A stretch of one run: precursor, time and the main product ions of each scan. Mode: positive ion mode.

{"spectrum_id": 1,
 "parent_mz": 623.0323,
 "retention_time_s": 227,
 "msms": [[623.0315, 100], [540.0037, 90], [477.9851, 36], [558.0154, 28], [475.9892, 19], [393.9626, 18], [455.9822, 17], [415.9663, 12], [541.0056, 11], [413.9700, 10], [331.9438, 10], [351.9498, 6], [457.9765, 6], [289.9311, 6], [478.9844, 4], [290.9160, 4], [287.9365, 4], [291.9266, 4], [353.9473, 4]]}

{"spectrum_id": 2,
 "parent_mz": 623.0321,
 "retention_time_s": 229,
 "msms": [[623.0322, 100], [540.0037, 83], [477.9854, 29], [558.0150, 28], [475.9900, 18], [393.9627, 18], [455.9828, 15], [413.9698, 12], [331.9445, 11], [415.9672, 11], [541.0060, 10], [351.9509, 7], [457.9783, 6], [289.9301, 6], [290.9132, 5], [559.0214, 4], [353.9465, 4], [373.9563, 4], [269.9227, 4]]}

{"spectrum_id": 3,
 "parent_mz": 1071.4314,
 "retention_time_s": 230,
 "msms": [[500.0962, 100], [498.0989, 88], [243.0970, 75], [215.1007, 55], [437.2329, 32], [227.9861, 30], [268.1135, 27], [501.0986, 25], [229.9841, 24], [326.1405, 23], [499.1018, 22], [170.0984, 18], [244.1030, 18], [187.1020, 17], [438.2385, 17], [216.1039, 17], [1054.4340, 15], [1051.4377, 15], [1053.4166, 12], [375.0576, 12], [1052.4290, 11], [167.0686, 11], [581.1396, 11], [884.3160, 10], [120.0578, 9], [502.1090, 9], [615.1848, 8], [373.0667, 8], [271.1515, 8], [583.1442, 8], [419.2218, 7], [885.2982, 7], [617.1740, 7], [428.1084, 7], [357.0563, 6], [250.1055, 6]]}

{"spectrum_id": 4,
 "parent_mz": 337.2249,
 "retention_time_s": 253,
 "msms": [[337.2237, 100], [162.8999, 11], [184.9675, 7], [312.8847, 7], [91.0250, 7], [226.8896, 7], [280.9260, 7], [188.9016, 6], [147.0903, 6], [119.0597, 6], [122.9906, 5], [211.0827, 5]]}

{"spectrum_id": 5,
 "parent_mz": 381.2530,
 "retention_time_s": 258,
 "msms": [[381.2542, 100], [171.0420, 43], [339.1851, 9], [173.0591, 7], [188.8971, 7], [289.1335, 5], [180.9060, 5], [287.0519, 4], [308.9871, 4], [206.9109, 4]]}

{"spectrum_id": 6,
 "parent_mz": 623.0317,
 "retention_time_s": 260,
 "msms": [[623.0319, 100], [540.0042, 87], [477.9847, 33], [558.0144, 29], [455.9842, 21], [475.9886, 18], [393.9625, 18], [413.9698, 13], [415.9647, 12], [331.9434, 10], [351.9505, 9], [541.0063, 9], [289.9310, 6], [457.9800, 5], [290.9147, 5], [269.9223, 4], [333.9408, 4], [329.9473, 4], [373.9567, 4], [559.0167, 4], [353.9445, 4]]}

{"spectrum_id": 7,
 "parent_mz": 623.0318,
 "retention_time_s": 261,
 "msms": [[623.0322, 100], [540.0044, 91], [477.9851, 37], [558.0153, 29], [475.9904, 20], [393.9635, 20], [455.9828, 17], [413.9701, 14], [415.9663, 13], [331.9430, 12], [541.0067, 11], [289.9321, 8], [351.9501, 6], [478.9832, 6], [457.9788, 5], [329.9500, 4], [353.9468, 4], [269.9223, 4], [291.9263, 4], [290.9133, 4], [287.9346, 4]]}

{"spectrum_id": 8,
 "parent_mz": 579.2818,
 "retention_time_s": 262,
 "msms": [[261.2081, 100], [353.2588, 38], [243.1965, 24], [262.2098, 20], [163.1259, 18], [135.0941, 16], [335.2440, 11], [187.1322, 10], [244.1985, 10], [354.2646, 9], [137.1092, 8], [149.1099, 8], [161.1109, 7], [121.0747, 7], [95.0577, 6], [133.0756, 6], [173.1097, 5], [109.0731, 5], [147.0937, 5], [91.0241, 5], [233.2074, 5], [561.2631, 5], [351.2357, 5], [145.0795, 5], [190.9792, 4], [177.1412, 4], [159.0908, 4], [107.0579, 4], [219.1544, 4], [201.1468, 3], [175.1261, 3]]}

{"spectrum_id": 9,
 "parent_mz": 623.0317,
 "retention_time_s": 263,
 "msms": [[623.0316, 100], [540.0045, 84], [477.9853, 34], [558.0147, 24], [475.9894, 19], [393.9635, 18], [455.9824, 16], [413.9704, 12], [415.9659, 10], [331.9430, 10], [541.0056, 7], [351.9500, 7], [289.9300, 7], [457.9793, 5], [269.9225, 5], [291.9267, 5], [333.9408, 4], [399.2421, 4], [353.9478, 4]]}

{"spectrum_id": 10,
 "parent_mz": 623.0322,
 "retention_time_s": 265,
 "msms": [[623.0313, 100], [540.0027, 79], [477.9840, 30], [558.0142, 27], [393.9628, 18], [475.9891, 18], [455.9814, 16], [415.9661, 13], [413.9688, 12], [331.9437, 11], [541.0076, 10], [351.9509, 6], [289.9310, 6], [457.9784, 5], [399.2423, 5], [349.9556, 4], [353.9451, 4], [478.9873, 4], [125.9668, 4]]}

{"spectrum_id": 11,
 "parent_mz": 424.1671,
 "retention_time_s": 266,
 "msms": [[324.1100, 100], [188.0486, 55], [131.0217, 33], [368.1024, 32], [159.0197, 29], [306.0982, 22], [215.0378, 20], [198.0338, 20], [325.1137, 20], [369.1037, 11], [91.0241, 10], [211.0932, 8], [216.0449, 7], [96.9846, 6], [240.0398, 6], [350.0898, 5], [307.1004, 5], [222.0266, 4], [170.0370, 4], [199.0358, 4], [189.0514, 4], [424.1689, 3], [132.0247, 3], [171.0437, 3]]}

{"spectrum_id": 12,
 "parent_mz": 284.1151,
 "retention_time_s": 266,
 "msms": [[91.0246, 100], [160.0539, 49], [238.1074, 39], [149.0604, 34], [147.0444, 31], [130.0400, 27], [221.0787, 21], [223.0933, 19], [134.0352, 19], [105.0411, 17], [121.0386, 12], [256.0349, 12], [92.0295, 9], [113.9610, 9], [238.0253, 9], [178.0553, 9], [115.0275, 8], [175.0427, 7], [206.0520, 7], [161.0566, 6], [103.0257, 6], [229.0181, 6], [268.0323, 6], [207.0877, 6], [148.0567, 6], [208.0663, 5], [149.9857, 5], [192.9981, 5], [180.0742, 4], [132.0184, 4], [240.0345, 4], [206.0325, 4], [132.0531, 4], [240.1188, 4], [117.0294, 3], [224.0983, 3]]}

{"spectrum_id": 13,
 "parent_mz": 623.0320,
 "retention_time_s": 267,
 "msms": [[623.0313, 100], [540.0038, 80], [477.9837, 31], [558.0143, 27], [475.9896, 16], [455.9832, 15], [393.9629, 15], [541.0078, 10], [413.9702, 10], [415.9668, 9], [331.9430, 8], [351.9500, 7], [289.9308, 5], [457.9779, 5], [478.9843, 4]]}

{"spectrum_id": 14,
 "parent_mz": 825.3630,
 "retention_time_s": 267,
 "msms": [[424.1669, 100], [368.1011, 79], [324.1108, 53], [369.1060, 25], [188.0477, 16], [425.1705, 12], [306.0973, 9], [131.0230, 9], [325.1198, 8], [427.2063, 7], [159.0177, 6], [80.9182, 5], [350.0971, 5], [148.9876, 4], [623.0245, 4], [430.1912, 4], [307.1025, 4], [189.0535, 4], [232.0400, 4], [477.1781, 4], [91.0211, 3], [426.1795, 3]]}

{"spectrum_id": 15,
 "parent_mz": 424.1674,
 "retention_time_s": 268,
 "msms": [[324.1103, 100], [188.0481, 49], [131.0212, 41], [406.1649, 35], [215.0387, 32], [305.1663, 31], [367.1754, 24], [159.0182, 22], [253.9824, 20], [357.1413, 20], [407.1649, 19], [368.1040, 18], [130.9757, 15], [306.0960, 15], [198.0310, 13], [422.1617, 13], [287.1559, 12], [220.9186, 12], [91.0231, 11], [306.1709, 11], [235.9691, 11], [395.0149, 11], [148.9886, 9], [307.0965, 9], [254.9099, 9], [189.0486, 8], [354.0917, 8], [197.0282, 8], [216.0504, 8], [262.1195, 8], [408.1562, 8], [325.1106, 7]]}

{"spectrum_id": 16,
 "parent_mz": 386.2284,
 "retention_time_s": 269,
 "msms": [[125.9964, 100], [261.2060, 39], [121.0746, 17], [149.1095, 12], [81.0395, 12], [135.0933, 10], [243.1935, 10], [159.0946, 9], [163.1264, 8], [91.0239, 8], [95.0553, 7], [83.0544, 6], [280.8856, 6], [147.0938, 5], [123.0896, 5], [105.0408, 5], [126.9924, 5], [161.1105, 5], [244.1965, 5], [306.9639, 5]]}

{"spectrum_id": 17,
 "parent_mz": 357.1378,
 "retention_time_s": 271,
 "msms": [[357.1380, 100], [306.0523, 5]]}

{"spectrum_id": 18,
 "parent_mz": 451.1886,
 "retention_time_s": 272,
 "msms": [[405.1564, 100], [423.1683, 57], [448.1771, 51], [385.1851, 29], [367.1765, 29], [351.1213, 28], [369.1319, 26], [331.1490, 24], [449.1797, 22], [387.1443, 19], [406.1605, 18], [428.1795, 14], [349.1641, 11], [424.1692, 11], [386.1880, 10], [444.1430, 9], [421.1247, 9], [403.1960, 8], [303.2062, 8], [407.1613, 8], [446.1805, 6], [425.1830, 6], [430.1602, 6], [357.1396, 6], [313.0055, 6], [445.1465, 6], [154.9769, 5], [370.1369, 5], [310.9876, 5], [396.6700, 5], [404.1982, 5], [408.1533, 5], [272.9030, 5], [321.2244, 5], [290.0218, 4], [288.9717, 4]]}

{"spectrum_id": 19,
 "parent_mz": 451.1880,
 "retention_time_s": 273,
 "msms": [[405.1561, 100], [423.1668, 63], [369.1300, 29], [387.1450, 23], [421.1295, 23], [351.1230, 22], [406.1578, 22], [367.1751, 22], [385.1837, 14], [424.1708, 14], [383.0825, 13], [349.1630, 12], [407.1574, 12], [449.1815, 12], [388.1436, 12], [448.1800, 11], [444.1484, 11], [403.1920, 9], [367.0898, 9], [447.1832, 9], [370.1316, 9], [428.1717, 8], [446.1860, 8], [408.1213, 7], [332.0309, 7], [403.1218, 7], [426.1412, 6], [368.1885, 5], [385.1039, 5], [389.1411, 5], [429.1706, 5], [331.1635, 5], [313.0080, 4], [365.0862, 4], [353.1132, 4], [381.0745, 4]]}

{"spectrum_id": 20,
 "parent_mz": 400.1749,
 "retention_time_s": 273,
 "msms": [[400.1751, 100], [357.1359, 24], [299.1797, 12], [281.1677, 6], [358.1472, 6], [371.0425, 5], [253.9842, 4], [372.0439, 3], [317.1346, 3], [390.1544, 2], [375.1489, 2], [263.1566, 2], [373.0300, 2], [241.0022, 2], [383.1686, 2], [285.0590, 2], [382.1685, 2], [235.9749, 2], [148.9725, 2], [387.1406, 2], [387.6504, 2], [354.2058, 2], [259.0195, 1], [361.1666, 1], [339.1771, 1], [396.6552, 1], [291.1559, 1], [389.0576, 1]]}

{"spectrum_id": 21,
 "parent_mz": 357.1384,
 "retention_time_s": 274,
 "msms": [[357.1386, 100], [353.1632, 16], [335.1523, 7], [283.0273, 5], [72.9967, 4], [206.9144, 4], [268.9620, 4], [100.9966, 4]]}

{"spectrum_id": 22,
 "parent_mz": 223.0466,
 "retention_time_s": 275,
 "msms": [[208.9947, 100], [207.0146, 80], [190.9817, 66], [209.9949, 17], [191.9851, 11], [208.0143, 9], [196.9572, 7], [210.9892, 6], [192.9778, 6], [169.0124, 5], [91.0262, 5], [73.0141, 4], [150.9976, 3], [165.0197, 3]]}

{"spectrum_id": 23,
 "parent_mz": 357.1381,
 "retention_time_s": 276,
 "msms": [[357.1373, 100], [91.0253, 8], [353.1579, 4], [314.1758, 3], [313.1693, 2], [301.0653, 2], [92.0289, 2], [332.1854, 2], [333.1818, 2], [331.1882, 2], [355.1723, 2]]}

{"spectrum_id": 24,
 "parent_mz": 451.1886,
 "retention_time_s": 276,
 "msms": [[423.1670, 100], [405.1559, 88], [369.1322, 26], [421.1284, 25], [444.1422, 22], [387.1448, 22], [406.1565, 20], [367.1716, 19], [426.1331, 18], [424.1698, 15], [351.1198, 14], [446.1788, 12], [407.1562, 11], [428.1726, 8], [403.1191, 8], [383.0866, 8], [427.1364, 7], [370.1347, 7], [425.1625, 6], [367.0953, 6], [349.1644, 5], [422.1323, 5], [388.1489, 5], [385.1877, 5], [447.1833, 5], [331.1506, 4], [352.1260, 4], [385.1005, 4], [445.1470, 4], [428.1335, 4], [381.0718, 4], [410.1491, 4]]}

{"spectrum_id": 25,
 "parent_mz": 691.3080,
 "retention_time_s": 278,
 "msms": [[357.1382, 100], [358.1428, 19], [691.3066, 18], [375.1494, 8], [359.1374, 6]]}

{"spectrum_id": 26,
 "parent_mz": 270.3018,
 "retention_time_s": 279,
 "msms": [[270.3016, 100], [186.2021, 32], [102.1002, 3], [187.2078, 3], [184.1872, 2], [114.1006, 2], [85.0720, 1]]}

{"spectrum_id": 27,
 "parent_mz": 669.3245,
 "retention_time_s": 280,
 "msms": [[357.1389, 100], [358.1416, 22], [337.1679, 11], [375.1466, 6], [359.1384, 4], [355.1429, 4]]}

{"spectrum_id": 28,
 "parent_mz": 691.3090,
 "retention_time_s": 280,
 "msms": [[357.1382, 100], [358.1421, 19], [691.3096, 18], [375.1524, 7], [359.1354, 5]]}

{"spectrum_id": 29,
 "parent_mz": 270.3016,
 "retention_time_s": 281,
 "msms": [[270.3019, 100], [186.2017, 32], [184.1859, 4], [187.2046, 3], [102.0992, 3]]}

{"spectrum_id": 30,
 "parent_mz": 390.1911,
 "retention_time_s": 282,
 "msms": [[369.1302, 100], [387.1446, 93], [351.1251, 93], [367.1730, 85], [276.9948, 50], [349.1652, 28], [240.9705, 23], [222.9588, 19], [331.1511, 18], [176.8667, 17], [352.1255, 16], [283.1761, 14], [303.2067, 13], [98.9539, 12], [227.9554, 12]]}

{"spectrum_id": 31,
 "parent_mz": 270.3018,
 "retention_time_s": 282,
 "msms": [[270.3015, 100], [186.2013, 29], [184.1867, 3], [187.2065, 2], [102.0985, 2], [97.0372, 2], [84.9305, 1], [254.2365, 1], [167.0038, 1], [222.9581, 1], [100.0827, 1], [132.9053, 1], [158.9066, 1], [174.9484, 1]]}

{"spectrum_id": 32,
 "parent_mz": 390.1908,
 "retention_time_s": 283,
 "msms": [[369.1331, 100], [387.1435, 83], [367.1758, 82], [351.1215, 59], [349.1627, 37], [276.9928, 29], [370.1364, 22], [388.1472, 20], [306.0620, 18]]}

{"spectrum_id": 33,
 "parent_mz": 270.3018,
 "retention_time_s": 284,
 "msms": [[270.3018, 100], [186.2028, 36], [187.2047, 5], [84.9286, 3], [97.9635, 2], [160.9034, 2], [148.9916, 2], [194.9281, 2], [222.9584, 2], [226.2356, 2], [130.9792, 2], [184.1853, 1], [131.0585, 1], [224.9594, 1], [228.1689, 1]]}

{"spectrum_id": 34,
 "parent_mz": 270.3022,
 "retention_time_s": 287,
 "msms": [[270.3006, 100], [186.2010, 37], [184.1862, 5], [178.9149, 5], [132.9055, 5], [226.2362, 5], [140.8914, 4], [224.9191, 4], [186.9275, 4], [133.0456, 3]]}

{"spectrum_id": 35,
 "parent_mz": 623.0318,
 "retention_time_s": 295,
 "msms": [[623.0320, 100], [540.0033, 84], [477.9844, 33], [558.0157, 27], [393.9632, 18], [475.9888, 17], [455.9805, 14], [413.9695, 12], [541.0059, 10], [415.9673, 10], [331.9426, 8], [351.9503, 7], [289.9307, 6], [457.9773, 5], [478.9851, 4], [287.9345, 4], [352.9362, 4], [291.9251, 4]]}

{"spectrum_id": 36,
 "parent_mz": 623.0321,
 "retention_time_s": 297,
 "msms": [[623.0316, 100], [540.0034, 87], [477.9843, 36], [558.0146, 25], [475.9902, 20], [393.9635, 17], [455.9829, 14], [413.9699, 11], [415.9642, 11], [331.9437, 10], [541.0057, 9], [351.9505, 7], [289.9301, 7], [457.9785, 4], [269.9248, 4], [353.9470, 4]]}

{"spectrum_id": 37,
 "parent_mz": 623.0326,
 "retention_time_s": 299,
 "msms": [[623.0319, 100], [540.0034, 88], [477.9852, 37], [558.0153, 30], [475.9881, 20], [393.9642, 18], [455.9816, 18], [415.9662, 12], [413.9704, 12], [541.0059, 12], [331.9436, 10], [289.9305, 6], [351.9492, 6], [457.9789, 6], [353.9471, 5], [478.9839, 4], [559.0191, 4], [291.9274, 4]]}

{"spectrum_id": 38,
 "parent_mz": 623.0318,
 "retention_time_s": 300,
 "msms": [[623.0316, 100], [540.0040, 88], [477.9854, 29], [558.0158, 27], [475.9893, 17], [393.9622, 16], [455.9834, 14], [413.9715, 13], [415.9658, 12], [331.9435, 10], [541.0081, 9], [351.9500, 6], [457.9800, 6], [289.9322, 5], [478.9780, 4]]}

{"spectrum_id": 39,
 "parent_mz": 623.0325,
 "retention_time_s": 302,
 "msms": [[623.0319, 100], [540.0036, 85], [477.9851, 29], [558.0160, 26], [393.9636, 19], [475.9896, 18], [455.9806, 14], [413.9703, 11], [541.0076, 11], [415.9646, 10], [351.9510, 9], [331.9429, 7], [289.9315, 5], [457.9798, 5], [353.9454, 4], [125.9663, 4], [395.9605, 4], [478.9854, 4], [291.9262, 4]]}

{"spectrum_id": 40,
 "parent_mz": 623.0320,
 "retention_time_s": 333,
 "msms": [[623.0316, 100], [540.0040, 93], [477.9861, 34], [558.0151, 29], [475.9900, 19], [455.9825, 19], [393.9637, 19], [413.9712, 15], [415.9662, 12], [331.9435, 10], [541.0089, 9], [289.9295, 8], [351.9502, 6], [353.9447, 5], [457.9780, 4], [373.9573, 4], [269.9248, 4], [395.9596, 4], [478.9837, 4], [290.9135, 4], [311.9347, 4]]}

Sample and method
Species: Cyanobacteria
Acquired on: maXis
Preparation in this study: Extracts and SPE fractions; UltiMate 3000 UPLC, Kinetex 1.7 um C18 column (50x2.1 mm), maXis Impact HD Q-TOF with ESI, Bruker.
Study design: Cyanobacteria crude extracts and solid-phase extraction (SPE) fractions were analysed by LC-MS/MS for molecular networking. The runs include extracts, fractions, pooled QC and methanol blanks, with no designed comparison between conditions.
Sample: method: C18 reversed phase, ESI, maXis Q-TOF
Data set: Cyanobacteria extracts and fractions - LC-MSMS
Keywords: Cyanobacteria
Repository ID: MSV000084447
